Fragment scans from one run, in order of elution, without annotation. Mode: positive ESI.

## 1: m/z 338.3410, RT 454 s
mz = { 338.3393, 123.1198, 184.0722, 184.0142, 80.9285, 81.0716, 114.0944, 322.3310, 200.1028, 247.2337, 195.2090, 236.2341, 250.8846, 113.0518 };
rel_int = { 100, 28, 25, 24, 24, 21, 21, 20, 19, 18, 16, 16, 16, 16 };

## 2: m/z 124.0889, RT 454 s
mz = { 124.0870, 123.0928, 124.0416 };
rel_int = { 100, 13, 5 };

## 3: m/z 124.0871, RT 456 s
mz = { 124.0874, 102.9713, 80.0910 };
rel_int = { 100, 5, 4 };

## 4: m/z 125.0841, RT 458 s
mz = { 125.0828, 84.9616, 116.9615 };
rel_int = { 100, 27, 17 };

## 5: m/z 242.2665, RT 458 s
mz = { 126.0905, 150.0653, 158.9656, 85.1028, 116.0022, 199.0957, 119.0883, 149.0126 };
rel_int = { 100, 97, 90, 70, 70, 67, 60, 60 };

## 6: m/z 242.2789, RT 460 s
mz = { 184.8893, 80.9500, 201.0723, 85.1018, 200.0098, 201.0374 };
rel_int = { 100, 51, 47, 34, 31, 27 };

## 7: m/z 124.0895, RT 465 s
mz = { 124.0874, 83.0627, 92.9484 };
rel_int = { 100, 3, 3 };

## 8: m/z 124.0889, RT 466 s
mz = { 124.0875, 96.0697, 116.9759, 83.0642, 81.0714 };
rel_int = { 100, 2, 2, 2, 1 };

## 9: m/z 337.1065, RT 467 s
mz = { 184.0669, 237.2408, 173.0911, 205.9860, 329.7736, 87.1010, 335.2136, 165.1687 };
rel_int = { 100, 31, 30, 29, 27, 22, 22, 18 };

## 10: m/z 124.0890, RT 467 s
mz = { 124.0878, 115.9673, 116.9724, 83.0626 };
rel_int = { 100, 4, 2, 2 };

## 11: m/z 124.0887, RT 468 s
mz = { 124.0877, 115.9630, 116.9738, 101.9454 };
rel_int = { 100, 5, 3, 2 };

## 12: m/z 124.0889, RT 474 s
mz = { 124.0862, 116.9709, 82.0398 };
rel_int = { 100, 10, 4 };

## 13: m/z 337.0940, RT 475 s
mz = { 264.2666, 95.0874, 149.0191, 184.0697, 311.8741, 324.0357, 284.8377, 288.9128, 175.1537, 335.2596, 242.8558 };
rel_int = { 100, 83, 48, 46, 38, 35, 32, 32, 31, 29, 28 };

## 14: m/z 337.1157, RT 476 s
mz = { 184.0672, 77.0411, 97.1012, 286.9776, 162.0763, 264.9411, 236.2338, 167.1084, 124.9982 };
rel_int = { 100, 40, 35, 33, 28, 27, 24, 23, 21 };

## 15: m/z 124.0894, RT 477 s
mz = { 124.0870, 115.9629, 82.0662, 84.0592, 107.0583, 115.9505 };
rel_int = { 100, 2, 2, 2, 2, 1 };

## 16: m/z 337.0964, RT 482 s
mz = { 184.0733, 264.2658, 210.0905, 294.2527, 335.3191, 150.1006, 199.0688, 236.2476, 193.0284, 299.2240, 335.1829, 140.0789, 142.0828, 318.1785 };
rel_int = { 100, 58, 48, 42, 37, 35, 34, 34, 31, 29, 29, 28, 28, 28 };

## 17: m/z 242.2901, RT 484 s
mz = { 239.1126, 149.9823, 160.0951, 182.8900, 97.1019, 179.1782 };
rel_int = { 100, 67, 60, 51, 49, 47 };

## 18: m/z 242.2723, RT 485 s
mz = { 184.8835, 121.1057, 185.9320, 146.9792, 85.1042, 236.8841, 199.1141 };
rel_int = { 100, 58, 58, 50, 46, 46, 34 };

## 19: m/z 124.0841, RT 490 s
mz = { 124.0876, 116.9739, 82.0715, 119.9564 };
rel_int = { 100, 11, 4, 2 };

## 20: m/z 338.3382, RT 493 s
mz = { 338.3380, 111.1163, 236.2345, 303.3083, 125.0653, 184.1721, 237.2372, 82.9402, 197.0716, 321.2905, 87.0464, 122.1045, 81.0729, 296.3002 };
rel_int = { 100, 46, 44, 40, 37, 29, 27, 24, 24, 24, 23, 22, 21, 21 };

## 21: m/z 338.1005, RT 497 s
mz = { 237.2464, 308.8858, 184.0260, 184.0645, 247.2492, 193.1975, 195.0168, 315.1082, 98.9854, 195.0868, 83.0885, 190.9073, 264.2661, 97.1036 };
rel_int = { 100, 88, 73, 73, 68, 66, 66, 66, 61, 61, 56, 56, 56, 54 };

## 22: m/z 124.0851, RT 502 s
mz = { 124.0869, 83.0630, 107.0628, 116.9713 };
rel_int = { 100, 2, 1, 1 };

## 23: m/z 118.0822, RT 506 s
mz = { 118.0860, 76.9372, 94.9447 };
rel_int = { 100, 9, 8 };

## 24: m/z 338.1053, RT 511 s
mz = { 338.1036, 163.1479, 214.8694, 123.0363, 83.0868, 164.0685, 211.2058, 123.1146, 278.2597 };
rel_int = { 100, 47, 32, 31, 29, 29, 29, 27, 25 };

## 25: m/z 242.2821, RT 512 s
mz = { 242.2821, 85.1062, 184.8985, 209.1681, 144.0981, 216.1326, 226.0977, 212.2361 };
rel_int = { 100, 12, 10, 8, 7, 6, 6, 6 };

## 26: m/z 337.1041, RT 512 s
mz = { 337.1063, 321.3145, 184.0738, 185.0227, 82.9473, 136.0911, 162.9087, 182.0856, 236.2382, 223.0233, 264.2775, 200.9519, 308.8979, 83.0881 };
rel_int = { 100, 13, 11, 10, 9, 6, 6, 6, 6, 5, 5, 5, 5, 5 };

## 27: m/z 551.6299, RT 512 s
mz = { 551.6312, 298.3519, 369.9185, 402.7455, 548.5131, 300.2760, 414.3012, 382.7387, 418.6660, 458.3462, 302.8336, 186.1206, 213.1070, 536.2166 };
rel_int = { 100, 19, 15, 15, 15, 14, 14, 13, 12, 12, 11, 10, 10, 10 };

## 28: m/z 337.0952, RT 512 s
mz = { 190.9025, 236.2200, 335.1997, 109.1029, 184.1226, 202.8981, 321.3102, 193.1149, 214.8692, 95.0891 };
rel_int = { 100, 100, 79, 73, 70, 61, 61, 58, 58, 48 };

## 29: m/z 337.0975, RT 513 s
mz = { 111.0845, 321.3174, 209.1877, 335.3266, 184.0580, 335.2647, 234.1836, 317.3220, 200.9522, 295.1521, 335.2883 };
rel_int = { 100, 86, 83, 77, 66, 66, 60, 60, 57, 49, 49 };

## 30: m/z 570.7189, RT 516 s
mz = { 568.5641, 300.2861, 570.7238, 282.2710, 354.8005, 568.5147, 301.2947, 283.2775, 457.7897, 536.8962, 244.1012, 568.2256, 282.9881, 121.1052 };
rel_int = { 100, 42, 36, 26, 12, 11, 11, 8, 8, 8, 8, 8, 7, 7 };

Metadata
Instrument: impact
Run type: blank
Method: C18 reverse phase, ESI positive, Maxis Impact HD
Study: Malawi Legume Study
